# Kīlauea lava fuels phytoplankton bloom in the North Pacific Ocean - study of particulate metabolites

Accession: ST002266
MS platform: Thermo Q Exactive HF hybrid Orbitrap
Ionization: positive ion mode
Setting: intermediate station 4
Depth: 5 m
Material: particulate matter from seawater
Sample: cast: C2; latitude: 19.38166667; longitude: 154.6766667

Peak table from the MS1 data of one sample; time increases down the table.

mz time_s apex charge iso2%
438.1987 89 3.9e4 - -
397.9906 90 1.5e5 - -
318.0337 90 8.1e4 - -
320.0316 90 7.9e4 - -
419.9725 90 7.0e4 - -
137.0268 90 5.6e4 - -
151.9786 90 3.8e4 - -
399.9885 90 1.5e5 - -
421.9704 90 8.2e4 - -
108.5179 90 4.7e4 - -
222.6073 90 4.4e4 - -
181.1274 90 3.3e5 1 -
248.1316 90 1.5e5 - -
127.0392 90 5.8e4 - -
94.5464 91 2.0e5 - -
253.1184 91 1.6e5 - -
164.1009 91 6.9e4 - -
238.1075 91 6.4e4 - -
167.0702 91 5.4e4 - -
279.1341 91 4.9e4 - -
112.0760 91 4.6e4 - -
298.1147 91 4.0e4 - -
213.2834 91 3.9e4 - -
214.9003 91 3.7e4 - -
169.1274 91 4.1e4 - -
172.9961 92 4.3e4 - -
360.2131 92 3.6e4 - -
223.1078 92 1.7e5 - -
299.1603 92 1.2e5 - -
151.0615 92 1.1e5 - -
348.2019 92 1.0e5 - -
212.0778 92 6.6e4 - -
369.0507 92 3.6e4 - -
174.9567 93 1.0e5 - -
111.5218 93 4.5e4 - -
390.1760 93 4.4e4 - -
149.0962 93 3.7e4 - -
171.0992 93 2.3e5 - -
160.0227 93 4.9e4 - -
94.5461 93 2.2e5 - -
